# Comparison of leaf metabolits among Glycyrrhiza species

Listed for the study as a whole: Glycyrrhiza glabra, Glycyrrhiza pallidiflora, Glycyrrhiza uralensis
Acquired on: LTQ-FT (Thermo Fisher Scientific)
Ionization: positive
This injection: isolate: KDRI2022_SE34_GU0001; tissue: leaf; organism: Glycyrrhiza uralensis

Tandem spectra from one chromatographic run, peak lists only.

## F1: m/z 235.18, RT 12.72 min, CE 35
strong (>30%): 86.09

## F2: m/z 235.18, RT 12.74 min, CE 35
strong (>30%): 86.08

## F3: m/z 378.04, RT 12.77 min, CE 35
strong (>30%): 309.98

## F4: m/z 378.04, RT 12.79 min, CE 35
strong (>30%): 309.98

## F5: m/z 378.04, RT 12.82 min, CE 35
strong (>30%): 309.97

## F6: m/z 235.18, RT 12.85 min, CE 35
strong (>30%): 86.08

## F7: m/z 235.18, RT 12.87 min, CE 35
strong (>30%): 86.16

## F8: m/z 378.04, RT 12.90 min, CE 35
strong (>30%): 310.00

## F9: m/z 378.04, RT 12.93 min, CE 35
strong (>30%): 309.96

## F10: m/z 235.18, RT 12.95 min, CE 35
strong (>30%): 86.10

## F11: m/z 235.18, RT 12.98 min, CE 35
strong (>30%): 86.07

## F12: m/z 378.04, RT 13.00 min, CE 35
strong (>30%): 309.96

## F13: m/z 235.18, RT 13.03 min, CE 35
strong (>30%): 86.08

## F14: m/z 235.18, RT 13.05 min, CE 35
strong (>30%): 86.10

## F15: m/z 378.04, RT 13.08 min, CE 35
strong (>30%): 309.98

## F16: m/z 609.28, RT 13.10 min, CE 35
strong (>30%): 448.24 397.21
medium (5-30%): 577.27 436.26 368.29 365.23 236.27 195.09
weak (<5%): 174.17

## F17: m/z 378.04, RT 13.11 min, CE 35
strong (>30%): 309.96

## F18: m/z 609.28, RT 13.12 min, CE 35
strong (>30%): 448.23 397.23
medium (5-30%): 577.27 436.27 368.28 365.19 236.13 195.17

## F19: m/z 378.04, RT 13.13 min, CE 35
strong (>30%): 309.99

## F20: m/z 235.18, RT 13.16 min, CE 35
strong (>30%): 86.09

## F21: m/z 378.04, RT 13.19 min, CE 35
strong (>30%): 309.98

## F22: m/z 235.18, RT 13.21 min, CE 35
strong (>30%): 86.09

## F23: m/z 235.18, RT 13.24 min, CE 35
strong (>30%): 86.08

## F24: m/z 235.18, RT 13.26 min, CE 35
strong (>30%): 86.10

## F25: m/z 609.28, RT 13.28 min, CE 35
strong (>30%): 448.22 397.22
medium (5-30%): 577.28 436.24 368.25 365.23 236.15 195.08
weak (<5%): 434.21

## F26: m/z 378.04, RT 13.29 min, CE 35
strong (>30%): 309.93

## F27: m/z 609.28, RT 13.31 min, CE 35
strong (>30%): 448.24 397.20
medium (5-30%): 577.27 436.18 368.25 365.23 236.22 195.07
weak (<5%): 591.32 434.19

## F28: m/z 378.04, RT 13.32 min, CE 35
strong (>30%): 309.96

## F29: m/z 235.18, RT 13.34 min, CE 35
strong (>30%): 86.09

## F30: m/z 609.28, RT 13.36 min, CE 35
strong (>30%): 448.24 397.19
medium (5-30%): 577.27 436.23 368.22 365.23 236.25 195.10

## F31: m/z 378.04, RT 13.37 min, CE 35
strong (>30%): 310.00

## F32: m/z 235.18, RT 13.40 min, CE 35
strong (>30%): 86.08

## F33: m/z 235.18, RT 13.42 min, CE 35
strong (>30%): 86.12

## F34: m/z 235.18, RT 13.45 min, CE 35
strong (>30%): 86.09

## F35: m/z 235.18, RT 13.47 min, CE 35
strong (>30%): 86.17

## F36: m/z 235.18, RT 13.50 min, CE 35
strong (>30%): 86.08

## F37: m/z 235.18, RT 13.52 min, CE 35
strong (>30%): 86.08

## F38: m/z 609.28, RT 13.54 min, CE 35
strong (>30%): 448.23 397.23
medium (5-30%): 577.30 436.26 368.26 365.22 236.22 195.10
weak (<5%): 434.27

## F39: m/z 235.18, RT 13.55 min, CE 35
strong (>30%): 86.09

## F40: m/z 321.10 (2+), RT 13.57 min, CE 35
strong (>30%): 512.13 383.14 312.49 256.66 130.01
medium (5-30%): 552.24 513.14 423.15 384.20 313.20 289.57 247.69 238.67
weak (<5%): 280.53

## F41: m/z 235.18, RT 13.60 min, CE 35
strong (>30%): 86.09

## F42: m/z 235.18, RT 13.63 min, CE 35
strong (>30%): 86.09

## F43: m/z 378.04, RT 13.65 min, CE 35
strong (>30%): 309.98

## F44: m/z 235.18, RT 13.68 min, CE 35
strong (>30%): 86.09

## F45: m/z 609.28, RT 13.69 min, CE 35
strong (>30%): 448.25 397.20
medium (5-30%): 577.29 436.20 368.21 365.22 236.20 195.09

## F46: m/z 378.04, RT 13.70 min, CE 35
strong (>30%): 309.96

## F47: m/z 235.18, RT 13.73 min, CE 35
strong (>30%): 86.09

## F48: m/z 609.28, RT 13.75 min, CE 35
strong (>30%): 448.23 397.21
medium (5-30%): 577.30 436.21 368.19 365.20 236.24 195.12
weak (<5%): 434.19

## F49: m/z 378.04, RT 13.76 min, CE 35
strong (>30%): 309.92

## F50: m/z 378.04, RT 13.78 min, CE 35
strong (>30%): 309.95

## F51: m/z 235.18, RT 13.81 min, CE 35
strong (>30%): 86.09

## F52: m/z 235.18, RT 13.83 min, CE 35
strong (>30%): 86.11

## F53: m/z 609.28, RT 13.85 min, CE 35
strong (>30%): 448.22 397.24
medium (5-30%): 577.28 436.15 396.32 368.27 365.28 236.18 195.17

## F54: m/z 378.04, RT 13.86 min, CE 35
strong (>30%): 309.98

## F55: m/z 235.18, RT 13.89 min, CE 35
strong (>30%): 86.09

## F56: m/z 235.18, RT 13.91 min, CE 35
strong (>30%): 86.08

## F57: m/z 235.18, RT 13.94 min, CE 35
strong (>30%): 86.09

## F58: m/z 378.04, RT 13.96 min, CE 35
strong (>30%): 309.96

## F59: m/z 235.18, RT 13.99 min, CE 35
strong (>30%): 86.08

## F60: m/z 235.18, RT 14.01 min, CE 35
strong (>30%): 86.11

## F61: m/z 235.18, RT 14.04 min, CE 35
strong (>30%): 86.09

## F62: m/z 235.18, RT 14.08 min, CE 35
strong (>30%): 86.10

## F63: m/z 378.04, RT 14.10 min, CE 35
strong (>30%): 309.98

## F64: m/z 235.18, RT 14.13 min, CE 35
strong (>30%): 86.10

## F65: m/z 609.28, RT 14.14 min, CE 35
strong (>30%): 448.21 397.18
medium (5-30%): 577.28 436.19 368.25 365.24 236.15 195.09
weak (<5%): 434.16

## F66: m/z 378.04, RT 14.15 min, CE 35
strong (>30%): 309.98

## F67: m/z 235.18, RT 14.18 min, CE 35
strong (>30%): 86.09

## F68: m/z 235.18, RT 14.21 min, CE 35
strong (>30%): 86.11

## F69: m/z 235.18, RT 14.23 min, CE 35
strong (>30%): 86.09

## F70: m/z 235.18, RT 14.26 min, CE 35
strong (>30%): 86.08

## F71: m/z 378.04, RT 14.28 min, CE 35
strong (>30%): 309.96

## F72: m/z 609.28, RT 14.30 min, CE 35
strong (>30%): 448.22 397.23
medium (5-30%): 577.29 436.22 368.19 365.25 236.26 195.09

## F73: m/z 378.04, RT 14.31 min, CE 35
strong (>30%): 309.96

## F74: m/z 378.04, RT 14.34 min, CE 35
strong (>30%): 310.00

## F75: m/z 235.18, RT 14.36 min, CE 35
strong (>30%): 86.08

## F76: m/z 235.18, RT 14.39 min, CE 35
strong (>30%): 86.08

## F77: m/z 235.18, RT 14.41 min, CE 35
strong (>30%): 86.10

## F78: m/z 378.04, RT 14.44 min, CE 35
strong (>30%): 309.97

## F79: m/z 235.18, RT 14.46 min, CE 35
strong (>30%): 86.09

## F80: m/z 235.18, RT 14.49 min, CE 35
strong (>30%): 86.10

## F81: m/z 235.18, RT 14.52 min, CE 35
strong (>30%): 86.09

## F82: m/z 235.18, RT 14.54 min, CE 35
strong (>30%): 86.10

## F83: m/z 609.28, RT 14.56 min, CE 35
strong (>30%): 448.20 397.17
medium (5-30%): 577.27 436.18 368.29 365.24 236.25 195.15

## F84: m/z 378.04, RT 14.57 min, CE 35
strong (>30%): 309.96

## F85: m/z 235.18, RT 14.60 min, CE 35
strong (>30%): 86.08

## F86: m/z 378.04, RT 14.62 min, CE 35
strong (>30%): 309.98

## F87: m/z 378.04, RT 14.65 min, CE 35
strong (>30%): 309.98

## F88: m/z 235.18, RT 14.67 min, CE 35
strong (>30%): 86.09

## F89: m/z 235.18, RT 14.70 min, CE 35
strong (>30%): 86.12

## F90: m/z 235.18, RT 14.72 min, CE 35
strong (>30%): 86.08

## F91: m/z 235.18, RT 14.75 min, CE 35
strong (>30%): 86.10
